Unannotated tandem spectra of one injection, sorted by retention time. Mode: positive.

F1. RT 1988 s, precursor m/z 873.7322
151.075; 18 | 165.091; 100 | 175.075; 33 | 177.090; 16 | 179.106; 13 | 189.092; 8 | 191.107; 5 | 203.106; 5 | 325.142; 16 | 327.160; 4 | 339.158; 13 | 427.356; 6 | 429.363; 6 | 439.353; 6 | 441.371; 25 | 443.382; 8 | 445.368; 7 | 459.383; 4 | 522.596; 6 | 542.000; 4 | 575.507; 6 | 576.510; 7 | 578.660; 8 | 589.423; 7 | 591.438; 34 | 607.434; 26 | 651.199; 4 | 663.215; 6 | 701.260; 28 | 719.269; 22 | 737.274; 4 | 787.345; 7 | 805.334; 7 | 855.433; 5 | 855.718; 17 | 856.968; 11

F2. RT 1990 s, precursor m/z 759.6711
665.632; 27 | 683.696; 44 | 701.677; 100

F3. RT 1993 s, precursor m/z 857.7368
97.101; 3 | 111.116; 3 | 151.075; 14 | 165.091; 100 | 175.075; 29 | 177.091; 15 | 179.106; 45 | 189.091; 10 | 191.106; 7 | 203.106; 5 | 205.122; 6 | 217.122; 4 | 219.138; 8 | 231.137; 3 | 245.153; 4 | 325.143; 4 | 415.357; 3 | 427.357; 2 | 429.372; 2 | 441.372; 51 | 443.387; 16 | 591.439; 13

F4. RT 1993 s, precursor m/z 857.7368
179.041; 2 | 189.038; 2 | 415.391; 4 | 417.403; 3 | 429.396; 4 | 440.531; 2 | 441.389; 100 | 443.386; 20 | 577.503; 3 | 579.489; 3 | 591.403; 85 | 593.467; 11 | 633.561; 3 | 839.733; 8

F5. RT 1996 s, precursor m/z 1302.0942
441.398; 3 | 589.440; 3 | 841.845; 3 | 843.742; 4 | 849.810; 5 | 853.696; 4 | 854.809; 3 | 855.818; 13 | 856.758; 9 | 857.824; 17 | 859.791; 5 | 867.106; 3 | 872.889; 3 | 873.813; 18 | 889.566; 3 | 987.810; 6 | 988.971; 3 | 989.924; 4 | 999.887; 5 | 1001.907; 5 | 1003.808; 8 | 1004.925; 6 | 1005.960; 5 | 1017.949; 7 | 1036.117; 3 | 1176.223; 3 | 1242.264; 3 | 1243.987; 7 | 1255.976; 3 | 1258.031; 3 | 1259.215; 3 | 1266.085; 15 | 1274.369; 4 | 1284.089; 100 | 1285.212; 8 | 1293.126; 3

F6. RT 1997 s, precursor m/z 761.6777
666.661; 7 | 667.650; 31 | 684.583; 8 | 685.656; 46 | 692.393; 2 | 701.658; 2 | 702.851; 28 | 703.662; 100 | 742.868; 2 | 743.621; 10

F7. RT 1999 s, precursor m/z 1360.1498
439.308; 5 | 441.313; 9 | 442.396; 6 | 444.476; 2 | 589.467; 6 | 590.546; 4 | 591.504; 7 | 592.523; 4 | 815.716; 3 | 855.807; 55 | 856.830; 79 | 857.806; 59 | 858.812; 100 | 873.736; 24 | 874.790; 38 | 916.898; 2 | 930.982; 4 | 931.856; 3 | 932.882; 4 | 1093.139; 4 | 1104.892; 4 | 1106.088; 2 | 1158.559; 2 | 1247.964; 2 | 1285.310; 7 | 1292.856; 2 | 1300.718; 12 | 1301.591; 13 | 1303.036; 89 | 1304.075; 3 | 1310.398; 2 | 1316.717; 2 | 1325.220; 4 | 1342.398; 16 | 1343.323; 40 | 1344.202; 8

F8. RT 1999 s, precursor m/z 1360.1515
439.350; 2 | 441.300; 7 | 443.454; 3 | 546.645; 2 | 589.457; 4 | 591.531; 5 | 813.644; 3 | 814.536; 3 | 855.804; 73 | 857.203; 5 | 857.863; 100 | 873.757; 37 | 929.793; 2 | 930.842; 2 | 931.851; 5 | 1284.132; 7 | 1291.380; 3 | 1300.454; 9 | 1301.477; 8 | 1302.299; 45 | 1323.752; 3 | 1342.070; 32 | 1343.151; 5

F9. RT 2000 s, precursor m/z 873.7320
433.440; 2 | 439.531; 7 | 441.449; 11 | 443.398; 3 | 457.331; 5 | 522.732; 3 | 571.500; 2 | 574.576; 2 | 575.632; 2 | 576.649; 3 | 578.736; 5 | 589.596; 9 | 591.518; 23 | 593.511; 5 | 595.436; 4 | 600.720; 3 | 606.613; 4 | 607.510; 25 | 609.500; 2 | 618.710; 2 | 719.474; 5 | 737.329; 3 | 787.456; 4 | 788.469; 2 | 804.488; 3 | 805.471; 19 | 827.729; 3 | 830.023; 3 | 837.691; 5 | 845.618; 3 | 855.205; 14 | 855.807; 100 | 856.963; 35

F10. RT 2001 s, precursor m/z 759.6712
113.082; 3 | 158.024; 3 | 168.045; 3 | 209.822; 3 | 252.071; 3 | 269.853; 3 | 384.325; 100 | 387.230; 3 | 401.352; 69 | 451.371; 4 | 665.598; 25

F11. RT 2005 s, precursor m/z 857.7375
97.101; 3 | 111.116; 3 | 151.075; 15 | 165.091; 100 | 175.075; 29 | 177.091; 13 | 179.106; 42 | 189.091; 8 | 191.106; 6 | 203.106; 4 | 205.122; 8 | 217.122; 5 | 219.138; 7 | 231.138; 2 | 245.153; 3 | 325.143; 4 | 415.357; 4 | 429.372; 2 | 441.372; 51 | 443.388; 14 | 591.440; 12

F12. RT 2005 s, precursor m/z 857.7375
179.135; 2 | 189.117; 2 | 245.126; 2 | 415.355; 4 | 417.395; 3 | 429.363; 4 | 439.403; 2 | 440.540; 2 | 441.402; 100 | 442.167; 3 | 443.445; 18 | 577.494; 3 | 579.570; 3 | 590.645; 7 | 591.512; 79 | 593.527; 12 | 605.585; 2 | 633.509; 2 | 839.331; 4 | 840.027; 15

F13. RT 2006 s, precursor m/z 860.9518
272.294; 1 | 282.315; 3 | 296.331; 8 | 297.334; 1 | 300.326; 31 | 301.329; 3 | 328.357; 2 | 338.378; 2 | 352.393; 4 | 353.397; 1 | 356.388; 15 | 357.391; 2 | 842.941; 4 | 843.943; 2 | 860.950; 100

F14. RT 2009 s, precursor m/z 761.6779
495.337; 2 | 666.666; 6 | 667.663; 29 | 684.654; 9 | 685.670; 39 | 692.388; 2 | 701.819; 2 | 702.676; 21 | 703.614; 100 | 704.335; 4 | 742.991; 3 | 743.642; 7

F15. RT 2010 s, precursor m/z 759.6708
164.950; 4 | 190.047; 3 | 272.226; 3 | 300.220; 3 | 328.404; 3 | 355.305; 4 | 384.325; 100 | 401.352; 69 | 445.150; 3 | 652.056; 4 | 657.135; 4 | 665.598; 21

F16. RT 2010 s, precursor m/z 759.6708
665.635; 30 | 683.645; 40 | 701.641; 100

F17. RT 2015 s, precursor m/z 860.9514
282.315; 3 | 296.331; 6 | 300.326; 26 | 301.329; 1 | 328.357; 3 | 338.377; 2 | 352.394; 3 | 356.388; 14 | 357.391; 1 | 842.941; 5 | 843.941; 1 | 860.950; 100

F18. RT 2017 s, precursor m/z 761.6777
666.894; 7 | 667.655; 27 | 684.776; 8 | 685.668; 40 | 692.364; 2 | 702.745; 22 | 703.648; 100 | 704.365; 2 | 743.543; 9 | 744.379; 2

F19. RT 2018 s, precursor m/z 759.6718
110.904; 3 | 140.979; 3 | 153.821; 3 | 161.926; 3 | 184.074; 4 | 193.173; 3 | 210.095; 4 | 271.731; 3 | 328.697; 3 | 355.298; 5 | 384.325; 100 | 389.779; 4 | 401.352; 79 | 406.777; 3 | 510.954; 3 | 518.413; 3 | 562.494; 3 | 615.717; 3 | 657.119; 3 | 665.597; 24 | 684.171; 3 | 747.295; 3

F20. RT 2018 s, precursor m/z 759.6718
665.624; 32 | 683.662; 40 | 701.669; 100

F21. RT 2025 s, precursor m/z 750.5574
109.101; 26 | 133.087; 37 | 178.036; 34 | 184.073; 31 | 210.062; 100 | 210.898; 20 | 303.943; 24 | 393.842; 19 | 414.381; 23 | 468.969; 27 | 495.267; 64 | 551.330; 50 | 607.400; 31

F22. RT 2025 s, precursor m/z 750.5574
373.192; 4 | 483.377; 7 | 606.565; 4 | 609.350; 5 | 623.663; 5 | 637.429; 6 | 649.747; 9 | 662.569; 5 | 663.496; 55 | 666.418; 6 | 667.288; 5 | 668.941; 4 | 680.855; 12 | 681.573; 12 | 682.453; 14 | 690.486; 15 | 691.551; 6 | 692.445; 10 | 693.625; 5 | 695.270; 6 | 705.613; 5 | 706.547; 8 | 707.614; 5 | 708.532; 4 | 714.614; 18 | 718.584; 9 | 719.823; 7 | 722.193; 14 | 723.290; 8 | 726.283; 6 | 731.874; 46 | 732.618; 100 | 733.513; 32 | 734.266; 6 | 741.431; 5 | 745.093; 4

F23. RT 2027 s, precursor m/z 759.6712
665.615; 30 | 683.611; 43 | 701.602; 100 | 702.438; 4

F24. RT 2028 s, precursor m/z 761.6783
149.132; 5 | 156.167; 4 | 184.073; 48 | 185.077; 6 | 185.818; 4 | 191.181; 4 | 200.223; 4 | 222.054; 3 | 222.067; 4 | 252.288; 5 | 255.927; 5 | 270.314; 12 | 285.919; 4 | 384.326; 17 | 385.328; 32 | 386.332; 18 | 401.353; 21 | 401.490; 4 | 402.356; 45 | 403.359; 25 | 432.773; 4 | 465.185; 4 | 588.428; 5 | 603.156; 4 | 623.234; 7 | 628.812; 4 | 666.604; 9 | 667.603; 76 | 692.307; 12 | 761.685; 100

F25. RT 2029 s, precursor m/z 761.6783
666.742; 7 | 667.647; 32 | 684.744; 10 | 685.659; 42 | 692.242; 2 | 701.461; 2 | 702.665; 21 | 703.629; 100 | 704.342; 4 | 743.529; 11

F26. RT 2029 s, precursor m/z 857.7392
97.101; 4 | 111.117; 3 | 151.075; 13 | 165.091; 100 | 175.075; 28 | 177.091; 15 | 179.106; 42 | 189.091; 10 | 191.106; 7 | 203.106; 4 | 205.122; 6 | 217.122; 5 | 219.138; 6 | 231.138; 3 | 245.153; 5 | 325.143; 5 | 326.146; 2 | 367.190; 3 | 415.357; 3 | 429.372; 3 | 441.372; 50 | 443.387; 17 | 579.398; 2 | 590.429; 2 | 591.440; 12

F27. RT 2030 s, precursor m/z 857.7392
179.055; 3 | 415.446; 4 | 417.461; 3 | 429.366; 4 | 439.441; 2 | 441.373; 100 | 443.427; 19 | 577.492; 4 | 579.580; 4 | 590.668; 7 | 591.491; 77 | 593.489; 12 | 605.484; 2 | 633.592; 4 | 789.375; 2 | 821.617; 3 | 839.679; 22 | 840.657; 4

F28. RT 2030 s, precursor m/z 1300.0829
151.074; 1 | 165.091; 22 | 189.092; 1 | 323.127; 2 | 325.143; 5 | 335.128; 1 | 427.358; 1 | 453.371; 1 | 469.367; 4 | 485.362; 15 | 535.418; 2 | 537.430; 2 | 549.435; 1 | 575.407; 1 | 587.408; 6 | 589.424; 10 | 601.425; 3 | 604.415; 1 | 605.420; 4 | 628.448; 1 | 629.455; 6 | 815.726; 8 | 825.704; 1 | 853.705; 28 | 855.723; 5 | 856.727; 3 | 857.731; 3 | 870.708; 7 | 871.716; 22 | 997.763; 1 | 1001.753; 2 | 1002.775; 1 | 1015.773; 4 | 1033.790; 1 | 1282.067; 10 | 1300.077; 100

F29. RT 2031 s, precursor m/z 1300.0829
325.063; 6 | 427.301; 2 | 469.334; 4 | 485.407; 3 | 537.576; 3 | 587.376; 5 | 589.432; 21 | 601.483; 4 | 629.527; 9 | 747.697; 4 | 815.846; 18 | 837.738; 3 | 851.732; 2 | 852.907; 4 | 853.806; 65 | 855.006; 4 | 855.826; 13 | 856.844; 6 | 857.856; 9 | 865.877; 4 | 869.699; 2 | 870.826; 9 | 871.763; 33 | 997.961; 9 | 1001.018; 3 | 1001.839; 9 | 1002.895; 4 | 1003.863; 4 | 1015.858; 16 | 1017.988; 2 | 1033.868; 5 | 1254.130; 5 | 1264.159; 17 | 1281.462; 11 | 1282.186; 100 | 1283.094; 3

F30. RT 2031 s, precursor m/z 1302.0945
165.091; 18 | 166.094; 3 | 189.088; 1 | 325.144; 2 | 469.367; 1 | 485.361; 5 | 486.365; 5 | 560.416; 2 | 563.411; 1 | 576.417; 3 | 587.408; 1 | 588.406; 2 | 589.418; 3 | 590.431; 3 | 591.430; 2 | 601.425; 2 | 605.414; 1 | 606.427; 1 | 629.456; 1 | 630.458; 3 | 631.460; 1 | 658.493; 1 | 798.687; 2 | 815.721; 2 | 816.727; 4 | 817.732; 2 | 853.704; 3 | 854.710; 11 | 855.714; 10 | 856.734; 2 | 871.713; 5 | 872.720; 10 | 873.725; 14 | 1003.779; 2 | 1284.083; 8 | 1302.087; 100

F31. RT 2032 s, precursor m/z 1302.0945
441.431; 5 | 559.517; 6 | 573.515; 4 | 589.528; 12 | 590.537; 7 | 591.507; 4 | 629.586; 4 | 815.850; 4 | 816.867; 10 | 817.897; 7 | 837.909; 15 | 839.926; 4 | 849.851; 4 | 851.793; 8 | 853.870; 13 | 854.879; 34 | 855.808; 45 | 856.901; 4 | 857.922; 6 | 859.861; 13 | 869.873; 6 | 871.967; 10 | 872.842; 15 | 873.926; 27 | 987.978; 10 | 999.911; 17 | 1003.109; 4 | 1003.943; 10 | 1004.892; 10 | 1006.063; 4 | 1016.921; 5 | 1017.940; 11 | 1266.150; 40 | 1283.429; 23 | 1284.256; 100 | 1284.995; 6

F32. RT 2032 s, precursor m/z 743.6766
96.131; 4 | 102.125; 5 | 193.015; 7 | 221.047; 20 | 233.830; 4 | 237.043; 15 | 285.108; 5 | 313.105; 9 | 314.110; 7 | 383.183; 14 | 384.325; 44 | 386.341; 61 | 401.352; 26 | 403.366; 17 | 577.240; 11 | 605.235; 100 | 606.232; 7 | 608.946; 4 | 667.605; 7 | 674.305; 71 | 675.284; 6 | 687.068; 5 | 725.379; 9

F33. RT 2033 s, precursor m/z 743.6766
667.004; 7 | 667.666; 63 | 674.367; 14 | 675.318; 5 | 685.596; 100 | 686.384; 2 | 725.672; 9 | 726.398; 3

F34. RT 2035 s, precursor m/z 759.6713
127.864; 3 | 164.880; 3 | 184.073; 6 | 201.059; 3 | 223.850; 3 | 256.787; 4 | 355.303; 6 | 384.325; 100 | 401.351; 81 | 427.381; 3 | 482.535; 4 | 590.534; 4 | 616.899; 3 | 665.597; 24 | 668.832; 4 | 695.837; 3

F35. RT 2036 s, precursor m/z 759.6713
665.664; 31 | 683.641; 39 | 701.640; 100

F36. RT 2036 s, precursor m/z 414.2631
97.125; 3 | 109.072; 2 | 200.066; 1 | 215.899; 19 | 230.061; 1 | 241.167; 2 | 256.128; 2 | 269.311; 2 | 283.171; 1 | 297.289; 3 | 301.156; 2 | 311.220; 1 | 329.335; 1 | 354.290; 1 | 355.280; 2 | 395.320; 21 | 396.247; 60 | 397.238; 39 | 414.259; 100

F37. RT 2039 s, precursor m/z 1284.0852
165.091; 22 | 189.090; 1 | 191.070; 2 | 205.085; 1 | 311.128; 2 | 323.127; 3 | 325.143; 9 | 413.341; 1 | 453.372; 8 | 469.367; 16 | 519.419; 1 | 537.429; 2 | 549.430; 2 | 561.428; 1 | 571.414; 1 | 576.417; 2 | 577.425; 2 | 589.424; 20 | 815.727; 7 | 827.725; 1 | 837.713; 3 | 854.713; 8 | 855.721; 56 | 867.721; 4 | 985.766; 2 | 987.778; 1 | 999.777; 6 | 1266.071; 6 | 1284.084; 100

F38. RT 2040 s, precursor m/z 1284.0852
325.132; 8 | 453.396; 5 | 469.433; 3 | 537.452; 2 | 589.502; 12 | 747.760; 4 | 815.839; 16 | 837.784; 2 | 839.756; 3 | 855.004; 13 | 855.817; 100 | 856.844; 2 | 867.807; 12 | 985.894; 5 | 987.889; 3 | 999.918; 16 | 1017.793; 3 | 1256.177; 2 | 1266.151; 41 | 1266.956; 2

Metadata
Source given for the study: soil microbial community
Instrument: LTQ Orbitrap Velos Pro
Study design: Arid grassland soil was dried at 45 C for 7 days to simulate summer drought, then wet to 19% water content. The soil lipidome was profiled over the first 180 min after wet-up, compared with the dry soil at 0 min.
This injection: time: 30 min after wet-up; material: arid grassland soil; method: LC-MS/MS positive mode, reversed-phase lipidomics; treatment: rewetting with water to 19% gravimetric water
Project: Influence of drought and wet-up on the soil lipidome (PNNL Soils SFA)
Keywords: soil lipidomics, drought, wet-up
